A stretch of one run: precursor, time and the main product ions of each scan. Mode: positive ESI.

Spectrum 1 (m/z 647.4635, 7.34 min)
mz: 647.4697, int: 100.0
mz: 635.0855, int: 7.1
mz: 613.3805, int: 7.9
mz: 605.3965, int: 8.1
mz: 583.3774, int: 8.1
mz: 576.0216, int: 9.1
mz: 563.3806, int: 6.9
mz: 547.3446, int: 6.9
mz: 537.3929, int: 6.5
mz: 469.7613, int: 6.7
mz: 419.7561, int: 6.9
mz: 391.2246, int: 9.5
mz: 381.2931, int: 9.7
mz: 372.1763, int: 6.7
mz: 363.1356, int: 8.1
mz: 360.3306, int: 7.5
mz: 309.1964, int: 7.7
mz: 249.0634, int: 8.7
mz: 184.8951, int: 13.1
mz: 147.9999, int: 9.3
mz: 121.0128, int: 9.1
mz: 118.0469, int: 6.9

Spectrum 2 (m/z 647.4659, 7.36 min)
mz: 647.4739, int: 100.0
mz: 645.4548, int: 18.7
mz: 643.3934, int: 19.7
mz: 581.3599, int: 20.7
mz: 562.4030, int: 18.1
mz: 545.4788, int: 18.7
mz: 524.5379, int: 20.7
mz: 508.7274, int: 24.4
mz: 479.3517, int: 18.7
mz: 477.7103, int: 19.2
mz: 459.2348, int: 22.3
mz: 371.1568, int: 38.9
mz: 366.3589, int: 24.4
mz: 310.1279, int: 17.6
mz: 269.8704, int: 30.1
mz: 259.1201, int: 17.6
mz: 242.9232, int: 19.2
mz: 208.1392, int: 17.1
mz: 185.1238, int: 23.8
mz: 158.9709, int: 21.2
mz: 135.0075, int: 24.9
mz: 109.1018, int: 23.3

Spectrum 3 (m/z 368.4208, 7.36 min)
mz: 349.1486, int: 23.9
mz: 340.1589, int: 82.1
mz: 331.1593, int: 95.5
mz: 327.2018, int: 23.9
mz: 325.3181, int: 56.7
mz: 324.3307, int: 61.2
mz: 323.8555, int: 58.2
mz: 302.0495, int: 7.5
mz: 299.1543, int: 100.0
mz: 287.1292, int: 52.3
mz: 260.8081, int: 73.1
mz: 258.0191, int: 28.4
mz: 238.1264, int: 38.8
mz: 214.0148, int: 52.3
mz: 184.8927, int: 79.1
mz: 180.0383, int: 68.7
mz: 142.9421, int: 47.8
mz: 138.0681, int: 52.3
mz: 126.0205, int: 50.8
mz: 123.0576, int: 55.2
mz: 103.0571, int: 64.2

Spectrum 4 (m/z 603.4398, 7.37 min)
mz: 603.4442, int: 100.0
mz: 583.6464, int: 10.3
mz: 537.3859, int: 13.1
mz: 518.3931, int: 8.3
mz: 517.3934, int: 12.7
mz: 517.3806, int: 8.9
mz: 517.3654, int: 17.5
mz: 482.4288, int: 8.7
mz: 472.8679, int: 9.1
mz: 455.8374, int: 8.5
mz: 329.2428, int: 10.5
mz: 314.1365, int: 16.1
mz: 312.1325, int: 10.5
mz: 306.8837, int: 8.9
mz: 292.1553, int: 11.1
mz: 246.1546, int: 25.3
mz: 228.1427, int: 9.3
mz: 200.1514, int: 8.5
mz: 192.1461, int: 9.9
mz: 191.0358, int: 11.5
mz: 119.0828, int: 8.3
mz: 105.0324, int: 9.1

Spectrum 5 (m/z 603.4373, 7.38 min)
mz: 601.3243, int: 60.6
mz: 596.7745, int: 69.0
mz: 569.7384, int: 64.8
mz: 537.6193, int: 59.2
mz: 537.4017, int: 97.2
mz: 518.3889, int: 70.4
mz: 517.3751, int: 100.0
mz: 510.9838, int: 67.6
mz: 470.5081, int: 59.2
mz: 431.2392, int: 70.4
mz: 430.2380, int: 59.2
mz: 370.2086, int: 71.9
mz: 335.2142, int: 73.2
mz: 292.1571, int: 67.6
mz: 256.1524, int: 62.0
mz: 247.1293, int: 63.4
mz: 229.1317, int: 59.2
mz: 228.1471, int: 71.9
mz: 226.9539, int: 67.6
mz: 213.0145, int: 66.2
mz: 158.9660, int: 67.6
mz: 134.0611, int: 64.8

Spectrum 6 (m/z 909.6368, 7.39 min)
mz: 907.2526, int: 46.7
mz: 883.5861, int: 46.7
mz: 855.6486, int: 63.6
mz: 794.0111, int: 45.4
mz: 760.8385, int: 53.2
mz: 577.1784, int: 46.7
mz: 553.2650, int: 48.0
mz: 486.2913, int: 49.3
mz: 436.1717, int: 54.5
mz: 402.7845, int: 55.8
mz: 399.2103, int: 49.3
mz: 397.1958, int: 57.1
mz: 357.1416, int: 50.6
mz: 351.3502, int: 66.2
mz: 343.1574, int: 59.7
mz: 340.0269, int: 57.1
mz: 336.1551, int: 49.3
mz: 328.9108, int: 46.7
mz: 323.1361, int: 49.3
mz: 308.8116, int: 59.7
mz: 243.9419, int: 64.9
mz: 226.9486, int: 100.0

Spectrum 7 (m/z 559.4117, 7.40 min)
mz: 555.8617, int: 56.0
mz: 445.2678, int: 84.0
mz: 426.5116, int: 74.0
mz: 424.6885, int: 100.0
mz: 385.4319, int: 64.0
mz: 382.7482, int: 100.0
mz: 351.2421, int: 70.0
mz: 341.9492, int: 56.0
mz: 307.2153, int: 56.0
mz: 302.2123, int: 58.0
mz: 301.2236, int: 76.0
mz: 298.8448, int: 64.0
mz: 289.1362, int: 58.0
mz: 257.0515, int: 94.0
mz: 248.2319, int: 86.0
mz: 234.8882, int: 78.0
mz: 185.8884, int: 64.0
mz: 180.9422, int: 78.0
mz: 174.1317, int: 82.0
mz: 163.0294, int: 64.0
mz: 156.9424, int: 62.0
mz: 132.0843, int: 96.0

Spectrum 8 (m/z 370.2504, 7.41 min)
mz: 370.2558, int: 55.5
mz: 368.4266, int: 100.0
mz: 366.8127, int: 6.4
mz: 364.9510, int: 13.9
mz: 364.8598, int: 12.8
mz: 353.3228, int: 14.6
mz: 312.1855, int: 15.3
mz: 301.2167, int: 5.0
mz: 299.1752, int: 8.5
mz: 283.2676, int: 14.2
mz: 259.1395, int: 11.0
mz: 201.1214, int: 8.9
mz: 190.1191, int: 29.9
mz: 184.8854, int: 12.5
mz: 176.1089, int: 20.3
mz: 161.0967, int: 12.8
mz: 139.1320, int: 9.6
mz: 123.0596, int: 19.2
mz: 105.0652, int: 12.8

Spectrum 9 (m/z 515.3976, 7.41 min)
mz: 515.3923, int: 100.0
mz: 460.2722, int: 16.0
mz: 458.3271, int: 14.4
mz: 456.3436, int: 14.1
mz: 456.3024, int: 18.2
mz: 404.2071, int: 24.0
mz: 400.2358, int: 14.4
mz: 344.1824, int: 20.8
mz: 305.1953, int: 13.7
mz: 301.2029, int: 14.4
mz: 271.1102, int: 15.3
mz: 266.1285, int: 14.7
mz: 248.1310, int: 70.0
mz: 220.1349, int: 22.4
mz: 215.1375, int: 14.1
mz: 204.1472, int: 31.0
mz: 202.1264, int: 15.0
mz: 174.1209, int: 15.6
mz: 151.0421, int: 17.6
mz: 147.0475, int: 15.6
mz: 145.1039, int: 14.4
mz: 143.0197, int: 43.8

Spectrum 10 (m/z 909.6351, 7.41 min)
mz: 907.9602, int: 76.0
mz: 821.3018, int: 64.8
mz: 738.4965, int: 68.5
mz: 624.8303, int: 79.6
mz: 622.5687, int: 70.4
mz: 542.8607, int: 74.1
mz: 537.3833, int: 77.8
mz: 484.7971, int: 66.7
mz: 460.9599, int: 81.5
mz: 430.9459, int: 85.2
mz: 400.1724, int: 100.0
mz: 381.9543, int: 92.6
mz: 362.8628, int: 64.8
mz: 361.0150, int: 74.1
mz: 332.3562, int: 76.0
mz: 292.1629, int: 81.5
mz: 267.0064, int: 68.5
mz: 264.8027, int: 98.2
mz: 227.9638, int: 74.1
mz: 195.0985, int: 76.0
mz: 184.8884, int: 68.5
mz: 158.9736, int: 77.8

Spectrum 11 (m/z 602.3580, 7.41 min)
mz: 539.3929, int: 44.8
mz: 515.3572, int: 50.0
mz: 382.2694, int: 51.0
mz: 348.2420, int: 52.1
mz: 348.1529, int: 44.8
mz: 295.1575, int: 50.0
mz: 293.1571, int: 46.9
mz: 292.1527, int: 64.6
mz: 275.1527, int: 42.7
mz: 274.1422, int: 44.8
mz: 256.1238, int: 54.2
mz: 239.0889, int: 42.7
mz: 234.1537, int: 46.9
mz: 225.1149, int: 42.7
mz: 216.1019, int: 39.6
mz: 206.1113, int: 50.0
mz: 203.1361, int: 52.1
mz: 201.1327, int: 49.0
mz: 200.1431, int: 100.0
mz: 184.8965, int: 39.6
mz: 135.0423, int: 54.2
mz: 129.9814, int: 44.8

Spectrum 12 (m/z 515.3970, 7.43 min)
mz: 515.3947, int: 100.0
mz: 513.3214, int: 7.1
mz: 499.3040, int: 7.3
mz: 487.3650, int: 8.8
mz: 475.3080, int: 8.6
mz: 456.3161, int: 13.2
mz: 455.7527, int: 7.1
mz: 423.3072, int: 11.1
mz: 313.0159, int: 9.2
mz: 266.1452, int: 9.0
mz: 248.1293, int: 7.5
mz: 247.8181, int: 10.0
mz: 239.2243, int: 9.6
mz: 202.1189, int: 6.9
mz: 194.1266, int: 7.1
mz: 174.1243, int: 8.2
mz: 155.0679, int: 9.8
mz: 143.0150, int: 8.6
mz: 131.0843, int: 6.9
mz: 128.8651, int: 8.2
mz: 115.0197, int: 9.2
mz: 101.8524, int: 9.8

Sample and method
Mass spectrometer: maXis
Material: natural product library compound MLS000863593
Run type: standard
Method: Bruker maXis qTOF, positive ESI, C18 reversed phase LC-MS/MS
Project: NIH Natural Products Library
Repository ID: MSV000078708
